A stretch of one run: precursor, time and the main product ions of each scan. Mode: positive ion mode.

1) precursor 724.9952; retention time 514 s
# peak_mz	INTENSITY
87.045	43
215.170	23
226.950	26
337.103	30
411.361	26
420.899	19
561.387	21
663.011	20
685.431	30
704.490	34
704.863	19
704.973	33
705.968	19
708.659	22
721.512	28
721.585	81
722.491	28
724.986	100

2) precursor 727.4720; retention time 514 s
# peak_mz	INTENSITY
81.031	1
87.044	7
117.092	1
200.119	1
203.125	2
258.159	1
261.172	1
430.906	1
524.820	1
685.433	1
704.471	4
704.959	2
705.469	2
724.996	9
725.148	2
725.499	12
725.564	4
727.469	100

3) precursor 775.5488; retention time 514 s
# peak_mz	INTENSITY
99.083	30
117.090	75
157.120	37
175.130	74
186.127	61
215.147	89
244.165	100
273.187	57
302.208	61
367.214	25
389.255	60
447.297	43
563.371	35
564.381	33
621.422	38
679.456	32
737.496	41
775.538	29

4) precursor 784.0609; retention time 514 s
# peak_mz	INTENSITY
99.081	15
117.092	18
175.132	33
186.123	30
215.146	32
233.173	15
365.134	27
447.299	33
448.303	20
487.324	14
505.333	53
561.367	17
563.368	40
621.414	32
775.549	14
780.590	20
781.599	22
784.062	100

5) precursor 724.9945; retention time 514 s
# peak_mz	INTENSITY
81.032	43
87.044	66
117.090	21
157.119	20
233.169	19
301.181	20
411.365	23
451.289	28
685.450	25
704.473	60
704.969	23
705.471	49
708.655	24
721.591	47
722.512	29
722.593	47
723.019	32
724.997	100

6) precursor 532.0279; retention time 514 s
# peak_mz	INTENSITY
90.976	7
117.089	4
133.089	3
158.961	4
186.125	5
226.951	15
233.175	6
247.834	3
252.128	3
363.149	5
366.322	4
371.235	3
405.412	3
529.417	7
529.996	3
530.329	3
530.362	4
532.026	100

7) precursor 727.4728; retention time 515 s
# peak_mz	INTENSITY
81.032	2
87.044	4
145.085	1
200.122	2
203.129	2
229.142	2
258.168	1
273.186	1
686.436	1
704.466	3
704.971	1
705.443	1
724.999	9
725.147	1
725.494	10
725.626	1
725.834	1
727.473	100

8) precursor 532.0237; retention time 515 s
# peak_mz	INTENSITY
90.981	11
158.963	12
200.956	4
220.181	4
226.952	13
234.156	4
243.930	5
256.950	5
286.841	4
293.180	4
308.290	4
310.932	4
399.334	5
475.159	6
529.394	5
530.317	5
530.358	4
532.023	100

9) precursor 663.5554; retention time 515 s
# peak_mz	INTENSITY
183.115	2
184.891	3
185.887	3
226.951	6
280.270	2
362.930	3
365.127	3
381.337	2
523.474	3
618.741	3
660.435	3
660.534	3
660.960	3
661.455	34
661.544	3
661.886	3
661.953	24
663.555	100

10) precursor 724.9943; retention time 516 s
# peak_mz	INTENSITY
87.045	53
88.048	10
200.117	14
229.142	13
258.159	14
355.246	11
681.962	10
704.458	17
704.976	23
721.419	10
721.469	10
721.513	15
721.602	16
722.010	14
722.483	15
722.523	23
722.594	20
724.994	100

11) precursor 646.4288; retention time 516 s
# peak_mz	INTENSITY
99.081	7
157.124	4
184.890	4
206.142	8
216.919	4
235.163	5
239.167	4
243.938	3
337.107	24
338.111	3
397.416	5
581.336	4
613.364	3
623.425	4
643.490	5
644.511	3
644.561	5
646.428	100

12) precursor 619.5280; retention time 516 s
# peak_mz	INTENSITY
210.146	3
226.951	3
258.167	2
335.211	3
336.223	3
338.108	2
375.189	3
453.307	2
579.485	3
615.925	2
616.474	4
616.581	5
617.345	4
617.411	13
617.467	6
617.512	5
617.904	18
619.524	100

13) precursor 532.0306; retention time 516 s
# peak_mz	INTENSITY
90.977	100
97.026	25
126.135	24
135.107	25
175.128	22
177.019	24
191.103	26
221.110	27
224.987	23
226.950	61
260.941	26
262.251	27
336.919	22
415.778	22
459.419	25
529.292	39
529.446	44
530.364	43

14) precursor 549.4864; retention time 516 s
# peak_mz	INTENSITY
177.114	3
221.117	3
226.949	3
254.940	3
298.345	6
299.347	4
337.105	3
352.812	3
504.462	3
509.042	3
532.499	5
533.504	3
546.355	4
546.404	3
547.394	4
547.469	3
547.491	4
549.484	100

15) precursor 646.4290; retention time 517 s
# peak_mz	INTENSITY
81.033	3
99.079	3
157.122	3
234.188	2
276.962	2
304.863	2
337.104	17
399.224	2
554.647	2
623.427	4
643.431	2
643.495	3
643.618	3
643.948	8
644.130	2
644.447	5
644.575	2
646.429	100

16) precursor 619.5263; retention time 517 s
# peak_mz	INTENSITY
85.102	2
101.068	3
162.096	2
165.091	2
179.106	2
219.910	2
226.946	2
234.192	2
305.221	2
310.322	2
503.749	2
537.277	2
541.524	2
616.484	5
616.571	4
617.414	13
617.908	9
619.527	100

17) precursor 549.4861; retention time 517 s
# peak_mz	INTENSITY
216.920	3
226.953	6
238.899	3
243.189	3
243.939	3
268.255	3
298.218	3
299.358	3
313.283	3
337.105	4
339.113	3
437.230	2
532.492	4
546.408	4
546.512	4
547.349	4
547.429	4
549.485	100

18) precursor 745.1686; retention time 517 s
# peak_mz	INTENSITY
149.011	38
184.888	36
339.254	37
360.241	34
402.701	44
403.236	59
539.393	41
737.803	37
739.521	35
741.486	42
742.499	89
742.592	41
742.634	34
742.994	42
743.192	55
743.402	48
743.527	100
743.584	92

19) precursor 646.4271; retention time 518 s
# peak_mz	INTENSITY
99.080	3
157.123	3
226.951	3
235.161	4
251.119	3
264.166	2
283.261	2
337.077	4
337.106	20
365.133	2
371.242	3
643.473	3
643.497	3
643.732	2
643.955	10
644.458	4
644.510	5
646.426	100

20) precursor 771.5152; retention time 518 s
# peak_mz	INTENSITY
81.031	9
117.093	16
185.112	7
215.148	10
226.951	20
244.164	8
360.744	7
387.249	8
389.250	12
563.367	13
617.510	8
679.462	9
744.838	8
745.180	15
745.529	9
748.530	8
769.588	10
771.514	100

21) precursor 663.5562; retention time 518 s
# peak_mz	INTENSITY
95.087	2
154.089	2
158.964	4
220.179	2
226.951	3
299.272	2
325.217	2
365.140	2
383.299	2
413.261	2
427.317	2
660.516	4
660.719	3
661.366	2
661.449	10
661.555	2
661.941	6
663.553	100

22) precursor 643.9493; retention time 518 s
# peak_mz	INTENSITY
157.123	49
158.964	19
177.118	45
179.121	17
309.280	17
392.931	16
420.894	18
477.360	21
504.926	17
574.390	20
612.387	19
623.427	42
640.405	81
640.503	18
640.912	100
641.424	45
641.920	35
643.949	55

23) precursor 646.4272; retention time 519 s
# peak_mz	INTENSITY
90.978	3
179.101	3
184.892	3
206.133	4
235.161	5
251.123	4
264.116	3
337.063	6
337.105	20
458.311	3
601.391	3
603.480	3
623.435	6
623.928	3
643.959	3
644.462	6
644.528	3
646.428	100

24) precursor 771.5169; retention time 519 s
# peak_mz	INTENSITY
90.975	7
99.085	8
175.131	7
186.117	9
216.919	5
226.949	23
498.902	6
719.486	5
744.855	11
745.172	10
745.850	7
748.524	10
749.023	15
768.568	6
769.022	13
769.536	10
769.584	11
771.524	100

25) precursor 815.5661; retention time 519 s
# peak_mz	INTENSITY
90.977	2
117.094	2
150.133	3
158.963	2
226.952	3
372.254	2
425.288	2
552.535	2
785.550	2
786.034	2
787.047	2
796.648	2
811.612	3
812.048	2
813.086	11
813.586	8
813.674	2
815.561	100

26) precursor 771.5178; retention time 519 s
# peak_mz	INTENSITY
115.074	5
140.069	6
150.139	5
158.965	5
226.945	6
321.198	5
359.206	5
367.212	6
566.896	5
705.630	5
737.505	5
745.175	6
745.510	10
748.521	22
749.024	11
769.426	6
769.550	13
771.518	100

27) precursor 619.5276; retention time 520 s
# peak_mz	INTENSITY
133.088	2
308.092	2
337.101	2
340.355	4
401.955	2
573.355	2
583.372	3
615.723	2
615.764	2
616.011	2
616.469	2
616.589	2
617.413	8
617.478	3
617.517	9
617.592	3
617.906	8
619.528	100

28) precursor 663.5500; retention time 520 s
# peak_mz	INTENSITY
184.890	9
226.953	8
229.139	2
237.225	3
252.881	5
260.941	2
294.960	2
298.272	3
306.222	3
327.794	3
362.922	3
612.441	3
660.510	2
661.161	4
661.465	7
661.517	4
661.942	4
663.553	100

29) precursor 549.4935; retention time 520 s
# peak_mz	INTENSITY
124.095	4
159.159	4
176.152	4
184.890	5
185.990	3
296.334	4
298.348	6
337.097	4
347.295	4
410.875	3
415.010	3
504.862	3
532.478	4
546.399	6
546.728	3
547.376	6
547.462	9
549.487	100

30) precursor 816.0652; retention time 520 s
# peak_mz	INTENSITY
82.943	1
117.090	1
186.127	1
226.953	2
233.173	1
273.184	1
313.199	1
343.111	1
552.532	3
553.541	1
786.535	1
812.578	2
813.082	6
813.584	5
813.666	2
814.080	1
814.546	3
816.067	100

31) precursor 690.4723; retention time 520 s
# peak_mz	INTENSITY
97.067	3
184.890	6
226.952	15
292.283	4
375.254	5
405.327	3
432.946	3
632.906	3
645.426	4
669.454	3
677.504	3
687.131	4
687.524	6
687.999	6
688.500	3
688.562	10
688.610	6
690.472	100

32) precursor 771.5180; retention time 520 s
# peak_mz	INTENSITY
87.044	6
115.076	5
226.946	7
345.247	4
371.250	3
566.880	7
679.457	3
719.479	3
744.841	3
745.197	5
745.526	3
748.528	4
749.016	4
749.506	4
769.063	4
769.540	7
769.587	4
771.513	100

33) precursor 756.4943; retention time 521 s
# peak_mz	INTENSITY
87.046	8
184.073	5
337.105	30
338.110	8
420.903	3
617.514	7
618.525	4
666.685	3
690.598	11
691.608	6
733.493	8
734.493	5
753.481	4
753.612	9
754.024	13
754.521	20
754.631	5
756.498	100

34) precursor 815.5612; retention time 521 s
# peak_mz	INTENSITY
117.091	2
150.125	1
175.134	1
184.891	1
186.127	1
215.146	1
226.952	2
233.168	1
389.250	1
447.297	1
505.338	1
552.544	2
811.610	1
811.657	1
812.610	1
813.080	5
813.586	8
815.562	100

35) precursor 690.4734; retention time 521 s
# peak_mz	INTENSITY
87.027	2
158.966	3
216.922	4
226.957	5
283.253	3
284.255	2
331.235	2
352.804	2
375.252	3
408.373	2
640.867	2
680.482	3
686.546	3
687.496	2
687.532	3
688.005	3
688.506	7
690.472	100

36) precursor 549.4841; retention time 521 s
# peak_mz	INTENSITY
81.032	2
226.951	5
267.175	3
298.341	3
318.997	2
370.793	2
422.384	2
479.307	3
479.385	2
530.154	2
532.484	3
546.391	3
546.486	2
546.514	3
547.335	4
547.418	3
547.485	6
549.485	100

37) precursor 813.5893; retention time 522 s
# peak_mz	INTENSITY
89.063	16
117.093	35
244.161	20
262.252	31
456.342	16
505.331	26
552.533	44
616.616	18
617.509	16
622.418	16
735.461	19
746.606	18
795.543	28
808.232	18
811.164	18
811.601	26
811.627	29
813.587	100

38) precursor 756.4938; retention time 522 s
# peak_mz	INTENSITY
87.044	9
145.085	2
226.947	2
258.160	2
337.106	8
417.245	2
617.498	2
690.597	5
691.622	2
733.497	6
733.977	2
753.542	2
753.629	5
754.015	12
754.518	16
754.631	3
754.842	2
756.495	100

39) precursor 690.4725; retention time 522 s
# peak_mz	INTENSITY
90.978	2
99.083	2
157.117	2
158.960	2
184.892	3
216.921	2
226.949	2
235.163	3
264.184	2
293.200	3
420.885	2
603.414	2
648.941	2
669.942	2
687.440	4
687.992	6
688.509	5
690.474	100

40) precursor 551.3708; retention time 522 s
# peak_mz	INTENSITY
82.036	2
121.014	2
158.962	4
165.140	2
184.891	3
186.127	3
251.185	2
389.254	2
410.326	3
445.277	3
464.368	2
513.598	3
532.497	2
548.523	4
549.352	2
549.485	100
549.834	2
551.372	48

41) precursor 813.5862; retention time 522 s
# peak_mz	INTENSITY
117.092	35
215.146	23
226.952	40
233.176	30
271.155	30
313.203	18
389.251	20
447.287	25
505.337	19
563.376	22
621.425	19
679.470	18
804.564	24
809.542	18
810.599	17
810.646	22
811.624	35
813.582	100

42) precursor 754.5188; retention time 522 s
# peak_mz	INTENSITY
87.044	75
337.100	92
338.105	23
441.305	15
458.286	13
475.283	14
618.817	14
690.606	35
704.471	21
710.493	13
714.997	15
733.472	24
733.992	74
734.495	21
734.998	13
751.523	17
751.620	28
754.520	100

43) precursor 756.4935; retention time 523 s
# peak_mz	INTENSITY
87.044	6
117.090	1
203.130	2
226.955	1
229.140	2
287.183	1
337.105	5
690.603	4
704.474	1
711.005	1
733.489	5
733.992	3
734.493	1
753.558	2
753.619	3
754.016	16
754.517	9
756.494	100

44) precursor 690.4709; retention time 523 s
# peak_mz	INTENSITY
175.136	2
177.128	2
186.123	2
226.954	6
297.276	3
352.811	2
367.219	2
454.293	3
645.745	2
665.933	2
669.470	3
676.151	2
686.548	2
687.431	3
687.528	3
687.997	4
688.492	5
690.473	100

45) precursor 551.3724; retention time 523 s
# peak_mz	INTENSITY
92.108	2
138.137	2
151.107	2
159.145	2
163.208	2
186.126	3
226.952	3
255.157	2
298.312	2
299.352	2
302.721	3
530.474	2
548.477	3
548.516	6
549.415	8
549.484	100
549.830	3
551.372	81

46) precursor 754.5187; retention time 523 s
# peak_mz	INTENSITY
87.043	77
337.105	87
515.319	18
533.324	19
617.505	23
618.507	16
690.594	35
704.485	20
705.488	16
710.489	28
711.001	26
733.493	77
733.970	23
734.499	15
750.847	15
752.041	23
752.638	17
754.523	100

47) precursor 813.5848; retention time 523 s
# peak_mz	INTENSITY
99.079	14
117.090	22
175.130	18
244.169	33
331.215	16
389.213	14
447.298	23
487.319	17
505.337	25
552.530	18
561.352	18
563.382	20
621.422	21
679.449	21
795.535	15
804.567	14
811.616	15
813.585	100

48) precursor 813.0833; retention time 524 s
# peak_mz	INTENSITY
117.091	24
175.135	13
215.142	13
273.188	9
302.206	8
331.207	8
389.256	11
447.291	15
505.334	23
506.333	10
563.375	9
621.413	13
679.456	9
804.567	10
805.077	10
809.594	12
810.604	9
813.075	100

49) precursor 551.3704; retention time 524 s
# peak_mz	INTENSITY
140.074	3
185.891	2
213.162	2
215.149	3
216.154	2
259.166	2
284.296	3
291.228	2
438.768	2
448.283	2
503.323	2
506.354	4
512.592	2
533.487	2
546.474	2
549.389	3
549.485	100
551.373	65

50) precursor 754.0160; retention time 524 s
# peak_mz	INTENSITY
87.044	65
203.129	16
226.952	21
284.156	14
316.198	14
337.105	60
515.332	13
589.363	15
617.511	32
618.517	18
690.602	30
733.492	60
733.986	51
734.508	27
750.597	19
751.506	28
751.579	34
754.016	100

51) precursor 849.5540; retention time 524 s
# peak_mz	INTENSITY
158.962	11
226.949	9
264.269	7
282.279	8
337.108	6
684.644	8
808.021	6
814.548	10
815.562	100
815.965	9
816.062	84
816.558	56
817.087	22
817.567	13
845.619	7
846.078	7
846.621	7
847.656	6

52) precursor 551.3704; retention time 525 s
# peak_mz	INTENSITY
87.045	2
117.094	1
157.118	1
186.115	2
244.161	1
298.344	2
313.206	2
329.194	1
505.328	2
532.494	2
547.075	1
547.610	2
548.333	2
548.404	2
548.447	1
549.396	4
549.485	76
551.371	100

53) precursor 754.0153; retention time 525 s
# peak_mz	INTENSITY
87.045	48
184.890	12
226.957	19
229.143	25
337.101	58
355.244	12
591.377	15
690.595	16
710.506	12
711.502	23
733.489	56
733.993	35
734.485	16
750.989	19
751.469	13
751.553	21
751.625	33
754.010	100

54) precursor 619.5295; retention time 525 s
# peak_mz	INTENSITY
128.962	1
182.101	1
184.889	1
260.207	1
283.259	1
310.296	2
318.085	1
343.169	1
344.861	1
346.791	1
463.738	1
573.366	2
613.406	1
616.563	2
617.406	5
617.516	4
617.901	2
619.528	100

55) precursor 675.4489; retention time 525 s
# peak_mz	INTENSITY
117.089	4
157.123	4
181.820	4
200.951	10
203.120	5
206.134	4
302.343	4
336.923	5
337.106	24
338.104	4
357.280	4
365.135	41
469.921	4
672.152	4
672.977	6
673.479	12
673.528	5
675.451	100

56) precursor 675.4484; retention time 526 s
# peak_mz	INTENSITY
99.083	4
200.953	3
205.162	3
233.070	3
233.174	3
324.045	3
337.104	14
365.098	3
365.135	11
371.238	3
537.483	7
623.422	4
640.408	3
672.510	3
672.616	3
672.971	5
673.521	5
675.447	100

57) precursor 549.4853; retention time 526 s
# peak_mz	INTENSITY
81.030	3
158.965	2
207.088	2
218.925	2
228.818	5
243.936	5
244.147	2
298.349	4
344.873	3
447.288	5
532.487	4
533.481	3
546.095	2
546.803	3
547.256	2
547.396	4
547.455	3
549.487	100

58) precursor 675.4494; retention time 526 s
# peak_mz	INTENSITY
81.035	3
99.081	3
200.958	2
226.953	3
337.108	10
338.099	2
365.138	21
365.211	2
429.286	3
537.493	6
631.418	2
652.940	2
672.527	3
672.968	9
673.475	11
673.534	6
673.784	2
675.449	100

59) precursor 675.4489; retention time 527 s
# peak_mz	INTENSITY
157.124	4
235.164	4
264.184	4
335.212	3
337.103	11
338.112	3
365.135	28
399.264	3
537.483	3
537.509	3
539.002	3
652.446	3
672.549	3
672.899	3
672.976	7
673.477	13
673.548	8
675.449	100

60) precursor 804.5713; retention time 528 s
# peak_mz	INTENSITY
81.031	13
99.079	17
117.091	31
175.131	11
186.124	13
215.146	24
226.949	13
302.212	19
331.227	11
389.247	10
505.333	23
737.494	12
800.542	65
801.039	100
801.536	37
802.049	11
802.198	10
802.539	18

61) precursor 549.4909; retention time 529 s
# peak_mz	INTENSITY
119.086	2
151.115	2
185.902	2
215.153	2
261.231	2
273.166	2
297.337	3
303.163	2
366.976	3
379.001	2
512.986	2
525.711	2
530.339	2
546.706	3
547.307	2
547.339	3
547.441	5
549.486	100

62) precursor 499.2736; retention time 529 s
# peak_mz	INTENSITY
83.084	4
90.976	29
101.071	5
133.099	7
158.964	30
160.963	5
184.890	14
226.950	100
252.868	5
312.790	7
362.920	16
388.854	9
388.882	8
406.791	6
441.298	5
496.474	8
497.382	10
499.276	28

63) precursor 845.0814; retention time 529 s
# peak_mz	INTENSITY
200.949	7
226.942	7
259.106	5
365.139	20
366.134	5
540.679	5
779.591	5
815.560	28
816.072	8
816.555	8
841.566	13
841.672	45
842.072	5
842.602	14
842.669	39
843.125	6
843.552	14
845.089	100

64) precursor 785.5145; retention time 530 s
# peak_mz	INTENSITY
87.044	5
90.979	2
226.952	4
229.143	3
252.875	2
258.168	2
643.520	3
762.516	2
763.015	3
763.510	3
763.839	2
764.515	3
782.597	2
783.039	13
783.190	2
783.544	16
783.629	3
785.515	100

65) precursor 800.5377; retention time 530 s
# peak_mz	INTENSITY
158.966	7
226.949	5
465.435	3
475.290	3
506.336	4
658.578	3
776.524	3
777.531	7
778.545	3
796.624	4
797.585	9
797.650	41
798.057	8
798.173	3
798.550	8
798.599	10
798.652	21
800.537	100

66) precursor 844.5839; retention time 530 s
# peak_mz	INTENSITY
117.089	5
175.133	3
228.956	3
365.145	7
814.547	3
815.568	5
816.053	7
840.648	3
840.892	7
841.233	8
841.591	9
841.676	37
841.922	4
842.112	3
842.247	5
842.571	6
842.666	15
844.582	100

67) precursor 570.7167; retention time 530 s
# peak_mz	INTENSITY
81.022	6
147.122	8
184.890	12
200.954	9
216.919	7
242.850	9
283.265	6
284.268	8
289.161	6
362.922	7
412.976	8
414.771	7
551.380	7
551.707	7
567.873	7
568.525	13
568.576	9
570.717	100

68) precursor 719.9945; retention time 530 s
# peak_mz	INTENSITY
87.044	7
90.936	5
184.873	6
242.851	5
256.143	5
273.230	5
279.266	5
284.817	5
293.702	5
337.110	6
463.354	6
677.458	6
716.526	5
717.016	8
717.493	15
717.522	15
717.574	10
719.998	100

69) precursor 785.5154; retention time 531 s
# peak_mz	INTENSITY
87.044	4
184.075	2
226.957	1
258.165	1
733.489	1
733.988	1
739.506	1
762.512	7
763.013	6
763.514	4
763.840	2
764.180	3
764.500	2
782.483	1
783.035	10
783.538	11
783.626	2
785.515	100

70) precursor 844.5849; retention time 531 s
# peak_mz	INTENSITY
226.953	3
503.303	2
814.553	2
815.562	2
815.615	2
816.067	4
840.557	2
840.890	2
840.933	2
841.221	3
841.567	7
841.670	25
842.106	7
842.233	4
842.599	8
842.679	11
843.034	2
844.582	100

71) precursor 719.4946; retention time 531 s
# peak_mz	INTENSITY
117.095	3
175.131	3
184.889	6
198.083	3
226.952	3
297.277	3
320.862	3
384.702	3
435.291	3
440.066	3
548.844	3
715.527	3
716.560	4
716.633	3
717.005	4
717.526	6
717.573	8
719.494	100

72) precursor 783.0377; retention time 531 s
# peak_mz	INTENSITY
87.044	72
200.125	24
226.959	19
343.206	15
365.134	22
371.246	19
643.537	20
733.991	16
762.515	56
763.012	65
763.514	28
763.850	17
779.517	30
779.595	17
779.631	21
780.450	14
780.594	15
783.039	100

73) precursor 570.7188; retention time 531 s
# peak_mz	INTENSITY
81.032	6
90.977	7
117.088	6
132.981	5
186.121	8
194.109	6
215.139	5
247.835	7
283.265	8
284.275	7
326.896	6
348.241	6
354.795	5
482.975	5
538.022	6
568.496	6
568.566	8
570.719	100

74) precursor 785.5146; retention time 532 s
# peak_mz	INTENSITY
87.045	3
158.963	1
200.122	1
226.951	2
261.173	2
287.190	2
643.535	1
733.490	2
733.986	1
762.515	6
763.018	5
763.512	1
764.005	1
783.040	10
783.193	1
783.541	12
783.634	1
785.515	100

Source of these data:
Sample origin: Homo sapiens
MS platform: maXis
Preparation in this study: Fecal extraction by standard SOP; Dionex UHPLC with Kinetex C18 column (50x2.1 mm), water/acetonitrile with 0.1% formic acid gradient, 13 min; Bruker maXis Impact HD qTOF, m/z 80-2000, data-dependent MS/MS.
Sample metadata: material: feces
Study: Danone fermentation study
